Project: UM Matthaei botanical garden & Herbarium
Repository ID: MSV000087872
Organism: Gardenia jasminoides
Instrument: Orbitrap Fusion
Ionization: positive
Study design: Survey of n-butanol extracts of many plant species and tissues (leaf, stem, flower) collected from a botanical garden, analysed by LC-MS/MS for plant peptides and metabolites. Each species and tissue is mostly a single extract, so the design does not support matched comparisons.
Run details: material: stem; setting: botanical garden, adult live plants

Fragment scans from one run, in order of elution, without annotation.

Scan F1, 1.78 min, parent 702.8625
90.977 10
158.964 18
226.951 100
294.938 5
362.925 16
430.913 4

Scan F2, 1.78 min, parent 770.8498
90.977 8
158.964 14
226.951 100
242.925 3
294.939 6
362.925 21
430.913 9

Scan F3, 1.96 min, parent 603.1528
81.908 5
212.063 6
603.151 100

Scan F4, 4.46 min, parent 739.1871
60.073 5
147.044 10
170.903 8
175.039 17
270.758 7
281.080 7
313.104 10
339.085 100
357.097 29
378.907 8
428.105 7

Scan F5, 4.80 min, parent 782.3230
155.070 3
163.075 8
167.070 40
181.049 100
181.085 3
193.086 12
199.059 8
233.117 4
325.091 7
343.102 9
355.153 10
387.179 9
405.190 19

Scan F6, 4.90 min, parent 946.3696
151.039 46
167.070 8
219.102 3
233.117 9
249.112 100
251.127 4
267.120 3
299.091 31
311.091 4
329.101 24
347.111 5
369.134 7
385.164 6
401.157 17

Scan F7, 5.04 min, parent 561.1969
97.028 4
151.039 100
169.050 11
173.096 5
201.091 12
233.117 52
249.112 10
295.081 11

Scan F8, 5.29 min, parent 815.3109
103.976 5
189.051 29
352.113 25
444.175 11
529.329 5
591.202 8
606.227 100
653.256 8
745.677 8
803.835 7
815.308 46

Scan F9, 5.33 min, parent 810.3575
167.070 100
181.050 5
181.085 4
193.086 4
205.087 3
211.061 3
249.111 8
343.153 32
371.149 4
403.175 14

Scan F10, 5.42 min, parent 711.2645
163.039 7
177.055 9
324.835 7
355.862 7
445.182 26
711.260 100

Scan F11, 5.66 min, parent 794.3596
167.070 100
193.085 14
211.096 20
405.190 12

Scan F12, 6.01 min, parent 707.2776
124.147 4
162.849 5
193.022 4
301.146 21
319.156 12
381.102 100
399.112 87
490.943 6
615.647 5
627.319 39
634.230 5

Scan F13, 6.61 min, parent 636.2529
67.013 3
97.101 6
239.109 18
257.119 17
319.066 52
337.076 100
355.086 26
417.034 9
521.259 9
524.259 5

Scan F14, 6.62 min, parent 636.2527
97.102 6
111.117 3
225.217 3
239.109 13
257.119 17
319.065 41
337.076 100
355.087 27
360.092 5
379.124 4
417.035 5
433.190 3
503.243 4
521.256 7
605.559 3
613.693 3
614.185 3

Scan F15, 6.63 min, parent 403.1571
154.931 4
172.943 8
190.953 9
321.103 24
339.073 3
339.114 62
357.125 100
380.142 4

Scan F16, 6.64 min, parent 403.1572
172.943 5
190.953 8
321.104 20
339.114 58
357.125 100
362.130 3
375.136 4
380.139 4

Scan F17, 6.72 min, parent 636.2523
83.086 4
97.101 4
111.117 4
239.108 16
257.119 21
261.161 3
314.211 3
319.065 46
337.076 100
355.086 22
360.093 8
417.031 5
521.259 4
627.109 3

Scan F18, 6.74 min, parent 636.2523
97.101 5
111.117 4
239.109 16
257.119 20
319.065 48
337.076 100
355.087 24
360.096 5
417.031 7
503.245 4
521.259 5

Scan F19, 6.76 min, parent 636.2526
97.102 7
221.019 6
239.108 21
257.120 10
319.066 46
337.076 100
355.088 20
417.030 8
521.257 9

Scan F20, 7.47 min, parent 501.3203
81.070 26
95.086 22
109.101 25
121.101 100
123.117 35
133.101 23
135.117 35
137.059 100
187.147 28
213.127 26
215.142 34
219.137 28
231.137 37
233.153 50
245.153 30
355.262 84
373.274 48
429.278 25
447.288 62
455.316 21
465.299 48
501.316 91

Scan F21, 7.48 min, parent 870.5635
184.072 1
232.764 1
351.103 1
459.214 2
460.226 3
492.250 4
505.225 1
516.254 2
519.238 11
520.244 9
531.239 11
533.255 6
548.277 6
560.237 2
591.261 9
592.267 24
593.278 3
609.360 1
745.630 2
838.536 3
870.563 100

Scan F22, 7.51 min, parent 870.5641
459.219 3
460.225 2
492.252 3
505.222 1
513.653 1
516.250 1
519.237 15
520.245 9
531.238 13
533.256 5
548.278 6
560.241 2
591.260 10
592.266 27
593.278 3
747.056 1
838.534 3
870.563 100

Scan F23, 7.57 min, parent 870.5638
459.217 4
460.225 3
492.252 2
505.219 1
516.251 2
519.237 13
520.245 8
531.239 11
532.247 1
533.254 6
548.277 6
560.241 2
591.259 12
592.267 26
593.271 3
594.279 1
838.535 3
870.563 100

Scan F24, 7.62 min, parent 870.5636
459.218 4
460.226 2
492.251 3
503.241 1
505.219 1
516.251 1
519.238 13
520.246 9
531.238 13
532.244 1
533.254 6
534.254 1
548.277 5
560.240 2
591.260 12
592.266 24
593.274 4
746.948 1
838.536 4
870.563 100

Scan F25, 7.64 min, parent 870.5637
459.216 3
460.224 3
492.251 2
505.222 1
516.250 1
519.238 12
520.246 8
531.238 13
532.245 1
533.253 6
548.278 6
560.243 2
591.259 12
592.266 25
593.274 3
594.283 1
745.597 1
838.533 3
870.563 100

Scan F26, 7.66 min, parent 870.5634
459.217 3
460.226 2
492.252 2
503.243 1
505.221 1
516.251 1
519.238 12
520.245 8
531.238 11
532.245 1
533.253 6
548.278 5
560.240 2
591.259 11
592.266 25
593.275 4
594.275 1
838.534 3
870.563 100

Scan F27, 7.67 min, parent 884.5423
473.196 3
474.207 4
506.230 2
517.224 3
530.228 2
533.218 18
534.224 8
545.217 32
546.220 2
547.232 13
548.235 5
562.258 6
573.210 2
574.218 4
605.238 33
606.245 26
607.253 9
608.257 7
852.519 7
856.534 2
884.542 100

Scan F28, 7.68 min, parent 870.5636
459.215 3
460.223 3
492.251 3
505.223 1
516.249 1
519.238 11
520.246 8
531.239 13
532.246 1
533.253 6
548.277 6
560.242 2
591.259 11
592.266 25
593.275 4
838.540 3
870.563 100

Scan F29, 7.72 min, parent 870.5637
459.217 3
460.227 3
492.250 2
505.221 1
516.251 1
519.238 11
520.245 8
531.238 11
532.245 1
533.253 6
548.276 6
560.239 2
591.259 10
592.266 25
593.273 5
594.280 2
838.540 4
870.563 100

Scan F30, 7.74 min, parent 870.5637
459.217 3
460.224 3
492.253 3
505.220 1
516.249 1
519.238 12
520.246 8
531.238 12
532.243 1
533.253 7
548.277 6
560.238 2
591.258 12
592.266 26
593.273 6
594.283 2
838.533 4
870.562 100

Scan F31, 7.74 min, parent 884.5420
473.194 3
474.203 4
506.230 3
517.225 2
530.229 2
533.218 16
534.225 8
545.217 30
546.223 3
547.233 15
548.235 5
562.258 6
574.221 4
579.260 2
580.261 1
605.238 34
606.245 28
607.253 12
608.256 9
804.600 1
852.518 6
884.542 100

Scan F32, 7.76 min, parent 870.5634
459.218 4
460.226 2
492.252 2
519.238 12
520.245 8
531.238 13
532.243 1
533.255 6
534.257 1
548.278 6
560.239 2
591.259 12
592.266 28
593.275 7
594.278 3
838.542 3
870.563 100

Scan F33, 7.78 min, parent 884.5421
473.197 2
474.204 3
506.232 2
517.222 3
530.229 3
533.217 17
534.224 7
545.217 32
546.225 3
547.233 15
548.236 5
562.255 6
573.212 1
574.219 4
605.238 34
606.245 26
607.254 10
608.257 9
852.516 6
856.543 1
884.542 100

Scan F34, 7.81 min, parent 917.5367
69.070 4
517.221 19
535.232 8
545.216 5
551.225 15
552.233 27
561.212 24
579.219 27
589.207 8
595.253 12
607.230 6
611.250 10
620.227 8
621.232 62
637.227 4
638.236 11
639.243 100
745.645 4
885.536 3
899.532 20
917.544 12

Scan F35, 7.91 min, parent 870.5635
459.217 4
460.224 2
492.250 3
516.250 1
519.238 13
520.246 8
531.238 12
532.247 1
533.253 6
548.277 6
560.242 2
591.259 12
592.266 26
593.274 5
594.280 1
838.538 3
870.562 100

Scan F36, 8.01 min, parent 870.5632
459.217 4
460.225 3
492.251 3
516.252 1
519.238 12
520.245 9
531.238 13
532.244 1
533.253 8
534.255 1
548.277 6
560.239 2
591.259 13
592.266 29
593.273 6
594.277 2
838.536 3
870.562 100

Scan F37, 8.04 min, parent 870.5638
459.216 3
460.223 2
492.250 3
503.244 1
505.218 1
516.246 1
519.238 11
520.246 8
531.238 10
532.245 1
533.254 6
548.277 6
560.241 1
591.259 11
592.266 24
593.274 5
594.279 2
838.538 3
870.562 100

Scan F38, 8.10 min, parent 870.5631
459.217 3
460.225 2
492.251 2
505.222 1
516.252 1
519.238 11
520.246 8
531.238 11
532.245 1
533.253 6
548.278 5
560.242 2
591.259 11
592.266 24
593.274 5
594.277 2
838.534 3
870.563 100

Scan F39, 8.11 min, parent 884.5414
473.196 3
474.204 3
506.230 3
517.222 3
530.230 3
533.216 18
534.225 8
545.217 33
546.222 3
547.232 13
548.236 5
562.255 7
573.207 1
574.219 4
580.260 1
605.238 35
606.245 29
607.252 10
608.258 9
852.517 6
856.540 1
884.541 100

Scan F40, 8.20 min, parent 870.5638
459.217 3
460.225 2
492.250 2
505.222 1
516.250 1
519.238 10
520.245 7
531.238 10
532.247 1
533.253 6
534.258 1
548.277 5
560.243 1
591.258 10
592.266 24
593.274 6
594.279 2
838.537 3
870.562 100

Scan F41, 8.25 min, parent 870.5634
459.217 4
460.226 3
492.252 2
505.224 1
516.256 1
519.238 11
520.245 8
531.238 11
532.244 1
533.254 7
534.256 1
548.277 6
560.240 2
591.259 12
592.266 27
593.274 6
594.277 2
838.538 4
870.562 100

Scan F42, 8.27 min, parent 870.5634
459.217 4
460.224 3
492.250 3
505.221 1
516.252 1
519.238 12
520.246 8
531.238 12
532.244 1
533.253 7
548.277 5
560.242 2
591.259 12
592.266 29
593.274 7
594.278 2
838.540 3
870.562 100

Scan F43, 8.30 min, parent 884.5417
473.196 2
474.203 3
506.229 2
517.222 3
530.232 2
533.217 17
534.225 9
545.217 35
546.221 3
547.233 16
548.238 7
562.257 7
573.210 2
574.218 3
605.238 38
606.245 26
607.253 11
608.258 9
745.676 2
852.524 7
856.537 2
884.541 100

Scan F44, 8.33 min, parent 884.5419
473.195 2
474.203 2
506.230 2
517.223 2
530.229 2
533.217 16
534.225 8
545.217 33
546.222 3
547.232 15
548.237 6
562.256 7
573.210 2
574.216 3
579.263 1
605.238 35
606.245 29
607.253 13
608.257 9
852.520 6
856.536 1
884.541 100

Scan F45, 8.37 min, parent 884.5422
473.199 3
474.201 4
500.220 2
506.230 2
517.222 4
530.231 2
533.218 14
534.225 8
545.218 33
546.223 3
547.233 15
548.238 5
562.256 5
573.213 1
574.220 5
579.257 1
605.238 33
606.246 29
607.253 13
608.258 9
852.516 7
884.542 100

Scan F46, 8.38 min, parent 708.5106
439.204 9
495.265 100
551.328 96
551.413 5
607.390 92
623.291 3
663.452 50

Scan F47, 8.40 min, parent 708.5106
439.202 15
475.209 3
495.266 100
551.327 93
607.390 81
663.453 53

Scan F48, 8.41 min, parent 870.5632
459.217 4
460.224 3
492.252 2
516.247 2
519.238 11
520.245 7
531.238 11
532.243 1
533.254 7
548.277 5
560.240 2
591.259 11
592.266 27
593.274 7
594.279 2
838.536 3
870.562 100

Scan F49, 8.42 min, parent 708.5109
439.202 10
458.893 3
495.265 85
551.327 100
607.390 76
663.451 50

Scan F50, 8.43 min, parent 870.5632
459.217 3
460.224 2
492.248 2
505.222 1
516.249 1
519.238 10
520.246 7
531.237 11
532.244 1
533.254 6
548.276 5
560.243 2
591.259 11
592.265 24
593.274 6
594.278 2
838.537 3
870.562 100

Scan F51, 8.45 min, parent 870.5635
459.217 2
460.228 3
491.245 1
492.249 3
505.223 1
516.253 1
519.238 11
520.245 6
531.239 11
532.243 1
533.253 7
548.278 6
560.238 2
591.259 12
592.266 29
593.273 8
594.277 3
746.954 1
838.542 3
870.562 100

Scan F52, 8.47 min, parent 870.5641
133.165 2
157.038 2
182.966 2
206.090 2
274.884 3
332.156 5
420.985 3
459.214 3
516.246 3
519.238 11
520.241 4
531.239 10
548.277 5
591.257 7
592.271 18
594.874 3
610.224 4
614.195 7
632.210 5
870.564 100

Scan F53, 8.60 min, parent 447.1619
267.140 59
285.150 62
308.167 3
337.671 3
347.096 25
365.107 100
383.117 21
388.125 8

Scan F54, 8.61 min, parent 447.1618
229.918 3
267.140 57
285.150 59
347.097 27
365.107 100
383.117 20
388.123 9

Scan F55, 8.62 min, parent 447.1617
267.140 57
285.150 61
337.696 6
347.097 26
365.107 100
383.118 15
388.123 7
401.124 3
